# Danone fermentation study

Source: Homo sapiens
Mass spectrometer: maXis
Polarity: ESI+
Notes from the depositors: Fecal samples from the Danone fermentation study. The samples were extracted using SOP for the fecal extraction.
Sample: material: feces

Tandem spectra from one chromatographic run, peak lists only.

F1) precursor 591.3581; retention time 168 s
87.046	100;
89.061	868;
131.068	125;
133.086	999;
177.112	826;
178.114	97;
221.083	111;
221.141	175;
265.165	281;
266.044	142;
267.155	117;
282.103	100;
309.197	103;
337.107	462;
411.864	109;
412.010	114;
532.185	109;
591.363	765

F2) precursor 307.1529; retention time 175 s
87.039	56;
108.016	71;
123.042	48;
167.029	54;
177.096	48;
178.083	52;
181.050	48;
227.048	60;
237.072	54;
240.082	58;
243.068	56;
247.084	50;
253.092	60;
262.096	61;
265.077	54;
287.063	54;
305.140	255;
307.154	999

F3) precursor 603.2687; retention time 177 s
209.050	39;
227.059	151;
245.070	346;
246.074	29;
263.080	369;
264.087	33;
281.087	35;
415.165	999;
416.170	208;
417.168	52;
433.176	44

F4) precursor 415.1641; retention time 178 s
145.063	40;
153.020	52;
171.035	42;
183.034	44;
189.048	43;
191.042	41;
197.048	39;
209.049	127;
211.090	42;
227.059	136;
245.070	743;
246.070	55;
263.080	654;
264.086	83;
271.087	38;
281.092	48;
413.210	45;
415.167	999

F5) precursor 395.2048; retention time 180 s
119.021	58;
123.049	68;
155.921	60;
161.066	68;
165.083	66;
181.080	66;
236.181	68;
237.016	89;
268.099	99;
320.681	84;
352.225	84;
369.124	60;
377.204	64;
378.161	62;
386.173	76;
393.157	91;
393.187	103;
395.207	999

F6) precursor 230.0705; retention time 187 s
95.049	21;
105.034	504;
106.038	46;
145.017	19;
149.059	149;
150.063	124;
160.990	46;
163.027	64;
179.001	120;
181.038	77;
197.014	175;
198.015	18;
207.054	55;
212.102	18;
215.024	306;
216.026	33;
225.065	75;
230.071	999

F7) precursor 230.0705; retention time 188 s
77.039	13;
100.992	15;
105.034	556;
106.038	66;
149.059	155;
150.064	118;
160.991	44;
163.029	74;
179.002	116;
181.036	46;
197.012	199;
198.012	23;
207.055	63;
212.096	22;
215.023	296;
216.024	33;
225.063	62;
230.071	999

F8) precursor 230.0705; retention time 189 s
77.041	39;
100.992	26;
105.033	400;
106.035	75;
149.060	110;
150.064	181;
160.992	129;
163.026	62;
179.002	133;
181.040	53;
197.013	171;
207.053	78;
209.092	20;
211.091	25;
215.024	218;
225.063	55;
226.060	35;
230.071	999

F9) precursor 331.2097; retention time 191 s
105.034	37;
149.059	999;
150.063	25;
194.085	21;
194.117	23;
210.118	30;
230.071	41;
247.085	23;
255.112	26;
285.065	23;
295.159	21;
329.194	81;
331.210	721

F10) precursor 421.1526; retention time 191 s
105.034	141;
149.059	589;
150.064	96;
162.981	84;
185.050	107;
208.063	68;
211.063	123;
211.093	205;
213.106	139;
217.078	133;
229.076	386;
230.072	90;
247.084	388;
263.104	76;
339.086	68;
405.148	68;
419.211	92;
421.152	999

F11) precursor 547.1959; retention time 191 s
233.079	139;
337.106	999;
338.107	140;
339.113	43

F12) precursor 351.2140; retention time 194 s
93.069	41;
158.080	41;
167.110	49;
182.088	51;
219.060	70;
221.063	48;
235.094	49;
266.105	48;
281.137	70;
283.168	44;
292.853	49;
293.177	97;
294.177	56;
311.146	60;
313.044	48;
340.664	56;
349.190	84;
351.212	999

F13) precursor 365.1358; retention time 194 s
86.098	21;
123.041	20;
126.060	24;
127.112	19;
141.068	22;
159.074	20;
163.064	20;
164.063	23;
165.053	30;
177.096	24;
179.099	19;
195.094	22;
233.119	34;
234.125	25;
235.094	19;
251.130	22;
309.179	21;
365.135	999

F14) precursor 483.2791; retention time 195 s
89.059	999;
102.070	153;
124.078	181;
133.085	974;
144.077	128;
166.090	470;
177.109	384;
188.105	390;
197.015	122;
210.122	242;
225.148	114;
232.134	117;
243.151	253;
276.168	131;
330.055	167;
340.106	114;
475.104	139;
480.249	128

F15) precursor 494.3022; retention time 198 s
89.060	778;
105.034	164;
113.056	134;
133.061	161;
133.086	999;
155.098	349;
168.101	161;
177.113	855;
178.118	184;
199.122	251;
221.127	117;
269.094	148;
283.176	134;
285.067	127;
309.197	124;
337.101	124;
401.155	141;
464.132	121

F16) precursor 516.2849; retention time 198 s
89.058	65;
133.085	178;
135.119	57;
151.147	54;
188.104	87;
210.115	56;
211.170	359;
212.174	128;
225.148	53;
307.156	59;
483.300	59;
505.299	71;
505.776	64;
513.279	121;
513.779	101;
513.831	98;
514.286	76;
516.283	999

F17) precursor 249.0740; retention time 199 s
121.066	170;
123.082	170;
129.052	999;
130.056	151;
133.072	163;
137.057	157;
148.055	138;
153.862	145;
168.030	163;
178.065	163;
191.104	157;
194.990	145;
209.052	201;
229.059	207;
233.072	157;
235.110	232;
238.070	145;
245.120	145

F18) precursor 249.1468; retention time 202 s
85.063	60;
88.032	46;
93.072	62;
105.034	51;
107.048	46;
154.028	51;
173.135	62;
176.081	78;
191.086	74;
199.041	95;
203.110	51;
203.180	48;
208.127	74;
229.075	53;
233.131	51;
249.148	999

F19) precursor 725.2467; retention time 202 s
81.037	114;
173.062	114;
184.120	149;
233.093	194;
236.988	121;
272.110	198;
299.073	236;
300.034	118;
337.112	153;
407.189	121;
471.178	156;
499.014	118;
507.098	118;
530.205	114;
591.087	118;
675.702	153;
723.243	146;
725.248	999

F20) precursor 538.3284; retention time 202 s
87.045	119;
89.060	956;
113.057	114;
124.081	224;
133.085	956;
155.098	610;
168.106	158;
175.100	105;
177.111	999;
199.127	231;
221.136	319;
233.075	141;
265.167	172;
287.178	133;
331.212	167;
337.109	267;
365.132	98;
536.308	117

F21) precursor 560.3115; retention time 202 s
89.060	39;
131.070	37;
133.083	62;
177.112	37;
188.108	36;
210.117	74;
233.068	38;
254.144	66;
337.111	70;
349.199	64;
461.180	38;
481.264	41;
549.317	50;
549.830	60;
557.306	73;
557.833	70;
558.336	130;
560.307	999

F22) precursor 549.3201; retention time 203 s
89.059	120;
108.937	25;
133.085	79;
166.090	82;
174.975	25;
177.110	90;
188.101	53;
199.130	28;
210.115	94;
232.130	34;
233.079	118;
233.109	30;
254.141	46;
298.166	26;
315.139	30;
337.105	999;
338.105	164;
547.362	29

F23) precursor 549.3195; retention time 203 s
89.060	43;
133.092	49;
139.109	27;
177.116	58;
188.103	29;
210.117	30;
221.135	25;
233.078	181;
243.154	27;
325.167	23;
337.043	25;
337.104	999;
338.110	199;
339.110	41;
357.136	24;
365.135	24;
464.416	23;
481.257	27

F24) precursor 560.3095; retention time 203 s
89.061	98;
111.883	62;
124.083	58;
133.085	149;
199.127	64;
210.117	91;
235.083	96;
320.181	62;
337.102	233;
348.116	69;
365.138	78;
385.075	60;
386.125	60;
549.316	111;
557.817	93;
557.843	113;
558.331	146;
560.311	999

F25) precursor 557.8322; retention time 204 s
80.058	235;
89.059	742;
103.081	328;
144.076	407;
147.028	235;
166.095	235;
168.106	228;
174.167	257;
177.111	999;
237.110	228;
259.083	421;
280.913	243;
351.176	250;
365.025	285;
413.089	235;
523.264	285;
525.336	350;
557.832	407

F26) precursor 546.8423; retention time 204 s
87.043	53;
89.063	33;
133.085	63;
166.088	63;
197.164	28;
231.091	30;
233.079	127;
234.086	29;
240.071	33;
243.157	76;
258.962	39;
335.189	29;
337.046	54;
337.107	999;
338.106	183;
365.140	48;
503.521	39;
545.276	29

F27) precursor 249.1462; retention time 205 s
100.083	30;
132.064	33;
155.078	36;
159.078	39;
159.099	39;
188.066	33;
189.171	45;
195.047	48;
197.013	27;
199.068	33;
215.006	26;
218.085	35;
223.877	53;
228.121	48;
231.100	45;
237.114	33;
249.146	999

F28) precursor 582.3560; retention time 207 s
89.059	454;
90.063	163;
131.074	184;
133.084	999;
155.098	184;
177.111	628;
181.055	202;
199.128	279;
221.138	317;
243.138	178;
243.165	243;
255.088	148;
267.159	290;
337.103	222;
338.112	130;
474.679	136;
579.304	142;
582.354	205

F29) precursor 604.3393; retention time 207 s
80.055	50;
89.060	135;
144.078	84;
147.079	47;
177.113	96;
188.103	55;
287.090	47;
289.105	127;
295.078	74;
337.104	63;
365.139	73;
593.337	69;
593.855	98;
601.324	74;
601.830	107;
601.873	70;
602.367	71;
604.336	999

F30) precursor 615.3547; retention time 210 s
85.064	235;
89.059	261;
115.042	255;
133.085	286;
150.087	248;
166.096	293;
283.080	267;
321.157	344;
337.104	566;
365.142	274;
388.054	223;
395.055	312;
405.178	242;
463.501	223;
473.030	223;
546.120	337;
563.023	261;
613.301	999

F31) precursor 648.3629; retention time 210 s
89.060	23;
149.061	48;
177.113	22;
335.186	37;
337.106	999;
338.107	143;
645.883	54;
646.382	53;
648.365	239

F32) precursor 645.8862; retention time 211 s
89.059	317;
105.035	147;
133.087	140;
148.110	128;
149.060	151;
174.071	124;
211.080	132;
298.681	136;
335.186	207;
337.103	999;
337.150	121;
345.181	140;
421.166	136;
634.176	124;
637.375	211;
637.878	136;
643.166	207;
643.409	177

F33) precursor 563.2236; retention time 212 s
76.998	33;
133.088	37;
189.028	35;
194.125	41;
243.114	40;
249.112	255;
249.147	92;
250.114	52;
335.189	48;
337.105	999;
337.198	52;
338.107	265;
340.114	52;
364.932	41;
404.153	40;
418.999	48;
509.574	43;
538.171	35

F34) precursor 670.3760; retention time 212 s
123.041	126;
133.084	307;
149.057	134;
166.090	126;
177.117	181;
209.084	169;
258.059	126;
337.103	220;
402.029	130;
417.075	173;
445.702	130;
569.816	232;
659.376	201;
661.108	153;
667.358	236;
667.906	271;
668.392	322;
670.380	999

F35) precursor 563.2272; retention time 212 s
152.140	54;
228.972	56;
229.156	54;
249.103	188;
249.141	99;
327.119	59;
335.185	71;
336.003	68;
337.105	999;
338.105	239;
342.203	68;
351.113	68;
351.221	84;
353.153	89;
361.089	61;
365.137	82;
507.363	94;
520.737	61

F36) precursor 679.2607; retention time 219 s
129.055	45;
229.082	41;
235.084	37;
237.942	36;
284.068	36;
293.176	43;
335.181	46;
336.188	49;
337.102	523;
338.104	86;
351.211	37;
365.135	999;
366.138	224;
367.142	39;
441.270	40;
501.057	40;
508.061	37;
641.018	44

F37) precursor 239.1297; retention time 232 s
105.033	379;
106.037	32;
163.075	999;
164.079	103

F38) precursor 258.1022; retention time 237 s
105.034	274;
106.037	46;
160.991	129;
163.076	220;
164.080	84;
179.001	258;
191.057	31;
197.011	211;
197.084	250;
198.019	55;
206.087	172;
209.067	60;
215.023	455;
216.030	29;
239.133	42;
240.132	59;
255.058	40;
258.103	999

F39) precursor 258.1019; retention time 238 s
105.033	126;
117.090	49;
145.070	52;
154.074	27;
160.990	47;
163.075	167;
164.077	125;
179.002	134;
191.058	39;
197.013	238;
197.083	238;
198.017	47;
206.091	170;
209.068	39;
215.022	345;
216.028	31;
240.131	54;
258.103	999

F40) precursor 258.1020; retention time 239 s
105.034	198;
117.090	54;
145.069	57;
154.075	55;
160.991	118;
163.075	290;
164.078	149;
173.045	53;
179.002	211;
191.059	52;
197.012	566;
197.086	163;
206.090	170;
209.063	72;
215.023	744;
216.027	51;
240.132	98;
258.101	999

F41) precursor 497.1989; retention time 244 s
105.072	40;
109.065	56;
133.106	30;
134.939	28;
137.102	33;
167.077	30;
259.091	66;
261.111	999;
262.112	109;
369.188	35;
372.697	29;
377.157	28;
378.159	41;
423.191	40;
457.871	38;
495.260	38;
495.334	49;
497.200	177

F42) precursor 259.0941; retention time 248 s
178.988	5;
259.094	999

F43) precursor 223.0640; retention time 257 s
84.997	106;
105.041	198;
119.089	145;
133.101	159;
139.115	159;
164.078	164;
181.037	135;
191.075	203;
195.971	140;
196.982	106;
202.100	280;
204.110	121;
207.028	106;
207.140	217;
209.013	222;
210.098	125;
220.107	159;
223.064	999

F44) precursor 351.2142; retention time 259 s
84.081	44;
117.068	36;
135.110	36;
165.091	36;
191.073	36;
194.108	36;
202.168	39;
242.969	34;
251.137	41;
261.220	37;
270.015	33;
286.156	44;
295.936	48;
297.258	33;
311.182	33;
333.216	37;
349.201	168;
351.215	999

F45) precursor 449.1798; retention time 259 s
123.116	66;
149.063	53;
220.108	55;
233.077	102;
250.155	73;
260.121	81;
281.986	70;
311.199	79;
324.089	55;
325.077	79;
331.216	53;
351.220	162;
367.089	66;
385.244	62;
433.258	70;
437.708	62;
447.273	239;
449.182	999

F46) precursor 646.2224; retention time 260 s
140.013	73;
149.033	56;
149.059	117;
177.027	103;
211.102	59;
278.090	55;
292.079	65;
332.106	999;
333.107	195;
334.104	196;
335.185	117;
337.104	890;
337.202	82;
360.132	58;
396.248	76;
455.203	55;
455.667	81;
559.167	61

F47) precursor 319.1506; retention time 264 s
89.022	94;
99.047	88;
121.102	133;
125.089	97;
131.090	99;
151.064	170;
163.008	108;
189.041	99;
213.088	85;
214.077	97;
228.085	97;
233.139	114;
246.996	97;
248.996	94;
259.082	91;
261.101	94;
286.108	94;
319.152	999

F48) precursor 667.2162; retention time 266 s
337.105	503;
338.105	111;
353.100	999;
354.103	217;
355.108	26

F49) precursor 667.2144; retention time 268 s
337.105	533;
338.109	69;
353.099	999;
354.101	195;
355.107	43

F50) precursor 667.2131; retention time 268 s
337.044	23;
337.105	376;
338.110	92;
339.121	27;
353.026	26;
353.099	999;
354.102	203

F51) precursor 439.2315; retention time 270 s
111.084	48;
197.009	61;
215.107	46;
245.067	42;
267.207	44;
282.154	61;
290.163	67;
316.054	42;
321.224	51;
368.875	48;
397.270	61;
403.051	71;
420.170	46;
421.245	80;
437.247	93;
437.314	67;
437.498	48;
439.233	999

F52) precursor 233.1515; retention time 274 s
93.071	147;
99.986	115;
105.033	437;
125.059	129;
132.045	124;
147.048	175;
172.074	152;
172.965	166;
176.949	157;
181.042	111;
187.020	92;
197.031	111;
209.075	221;
209.100	129;
211.028	120;
214.121	138;
222.103	124;
233.152	999

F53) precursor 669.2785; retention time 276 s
144.092	42;
169.097	76;
173.126	47;
175.914	58;
181.892	47;
227.140	51;
337.101	185;
338.109	51;
353.100	128;
365.135	72;
489.199	42;
513.799	67;
549.244	82;
609.253	260;
610.268	86;
667.303	62;
667.344	69;
669.273	999

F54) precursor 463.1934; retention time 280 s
141.130	42;
143.081	44;
157.067	40;
173.062	39;
197.019	39;
243.081	61;
251.124	43;
257.106	60;
261.135	34;
279.083	37;
334.091	42;
347.112	114;
369.165	43;
438.906	48;
447.174	44;
461.122	35;
461.292	63;
463.193	999

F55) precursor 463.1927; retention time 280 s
143.112	31;
203.090	34;
240.178	35;
255.160	44;
263.162	32;
299.068	32;
342.068	32;
347.112	49;
380.045	32;
396.965	34;
403.245	35;
427.247	35;
445.266	37;
460.335	39;
461.233	79;
461.285	102;
461.319	44;
463.193	999

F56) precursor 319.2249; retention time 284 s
125.096	41;
150.067	53;
187.117	61;
189.092	39;
197.059	48;
197.086	45;
219.102	46;
219.167	39;
221.117	46;
242.098	48;
260.976	61;
281.250	50;
283.138	43;
287.109	39;
301.208	41;
306.026	45;
317.141	69;
319.225	999

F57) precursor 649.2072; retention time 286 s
227.139	26;
335.089	145;
336.096	51;
337.105	999;
338.111	147

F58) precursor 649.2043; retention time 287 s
149.060	26;
335.090	100;
337.105	999;
337.236	24;
338.111	108;
339.111	24

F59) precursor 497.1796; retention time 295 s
142.929	56;
157.083	53;
163.034	45;
195.098	45;
205.155	50;
233.079	140;
247.203	47;
257.086	55;
261.111	237;
269.134	82;
291.196	50;
297.874	45;
311.093	56;
324.039	50;
382.095	84;
481.371	105;
494.396	53;
497.174	999

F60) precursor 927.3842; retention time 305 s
131.083	39;
305.193	87;
339.198	54;
365.207	43;
618.978	45;
627.259	49;
678.977	41;
687.307	48;
747.291	49;
807.337	77;
808.344	60;
867.349	115;
868.367	81;
922.016	40;
923.010	428;
924.021	242;
925.023	48;
927.382	999

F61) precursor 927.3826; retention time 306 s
169.104	45;
235.146	41;
247.145	47;
248.159	34;
305.193	41;
365.220	33;
425.243	48;
507.236	36;
567.264	53;
747.327	113;
807.340	124;
808.329	41;
867.285	51;
867.372	148;
868.368	65;
923.012	257;
924.025	104;
927.387	999

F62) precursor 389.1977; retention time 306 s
76.036	75;
105.034	79;
161.056	66;
161.967	61;
183.059	59;
185.155	55;
197.196	55;
233.075	184;
252.001	79;
256.120	66;
261.106	57;
276.069	57;
303.098	61;
307.189	59;
359.143	103;
377.089	72;
387.243	233;
389.193	999

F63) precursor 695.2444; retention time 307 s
265.147	29;
291.200	24;
337.101	166;
338.107	41;
352.145	23;
357.204	23;
369.192	24;
381.049	38;
381.131	999;
382.067	24;
382.136	295;
384.141	33;
403.125	31;
418.118	27;
541.185	27;
553.041	27;
692.368	33;
693.451	31

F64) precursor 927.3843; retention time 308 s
129.068	41;
183.118	43;
247.143	47;
247.932	100;
305.190	107;
365.211	106;
507.242	41;
627.271	60;
687.299	90;
747.302	55;
790.995	40;
807.344	93;
808.352	44;
867.363	256;
868.371	96;
923.005	337;
924.008	147;
927.386	999

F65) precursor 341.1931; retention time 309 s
105.034	149;
123.120	36;
163.076	859;
167.019	42;
187.079	41;
197.014	60;
222.091	54;
228.995	36;
241.153	42;
269.135	60;
275.243	40;
285.134	50;
301.185	34;
307.186	56;
324.335	36;
339.110	185;
339.180	100;
341.192	999

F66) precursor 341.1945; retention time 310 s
105.032	50;
163.075	481;
189.114	20;
195.145	20;
229.067	26;
237.145	21;
257.107	17;
269.136	27;
270.132	19;
285.124	35;
305.218	17;
307.302	22;
325.201	21;
332.140	18;
339.111	166;
339.182	27;
339.242	30;
341.194	999

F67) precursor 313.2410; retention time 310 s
83.084	31;
97.068	48;
105.032	40;
105.045	32;
109.100	35;
117.069	43;
123.115	33;
147.115	42;
149.060	999;
150.064	50;
179.147	35;
231.217	28;
250.229	30;
277.220	124;
278.216	44;
295.226	202;
296.226	65;
311.126	25

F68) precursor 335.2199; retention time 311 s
110.106	10;
149.032	9;
149.059	31;
150.061	32;
151.065	11;
151.095	12;
162.021	8;
178.992	8;
205.053	8;
247.008	8;
249.180	8;
250.085	10;
265.039	8;
278.018	11;
294.239	9;
304.017	8;
333.202	47;
335.218	999

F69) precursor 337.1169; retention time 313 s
114.845	65;
153.048	72;
165.092	69;
166.089	71;
181.071	65;
183.874	57;
189.053	57;
218.130	50;
230.129	76;
234.813	93;
239.177	46;
258.078	48;
266.106	50;
277.205	51;
290.683	50;
319.239	50;
335.110	74;
335.220	999

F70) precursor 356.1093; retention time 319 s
105.033	173;
110.106	24;
127.076	39;
145.101	32;
149.060	999;
175.148	26;
197.014	77;
208.061	45;
215.023	77;
217.006	29;
217.059	25;
267.058	53;
285.058	37;
311.080	128;
334.195	30;
337.232	28;
339.252	27;
356.111	511

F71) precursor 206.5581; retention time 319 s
105.033	999;
106.038	82;
107.041	40;
107.086	37;
124.086	61;
134.990	38;
150.986	85;
160.989	134;
165.115	116;
166.115	49;
179.000	97;
180.005	47;
186.045	38;
195.051	437;
197.012	238;
197.117	57;
204.055	238;
204.110	38

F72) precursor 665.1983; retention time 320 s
149.060	85;
227.099	27;
334.097	44;
337.104	999;
338.107	199;
339.102	38;
339.219	28;
351.086	68;
351.117	33;
352.159	23;
353.078	324;
354.084	26;
363.118	23;
373.225	127;
400.255	22;
454.267	23;
460.725	23;
663.228	27

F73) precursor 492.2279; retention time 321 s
105.033	96;
149.060	183;
150.064	23;
197.012	65;
215.025	49;
285.066	44;
334.097	999;
335.101	109;
336.097	23;
371.081	36;
389.093	26;
475.107	77;
476.108	20

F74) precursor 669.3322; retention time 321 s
149.063	101;
163.075	192;
189.110	86;
337.101	97;
337.208	228;
338.108	78;
339.103	89;
353.080	999;
354.084	206;
355.080	92;
355.217	577;
356.215	70;
359.172	81;
373.228	983;
374.232	315;
391.243	491;
516.231	86;
669.329	951
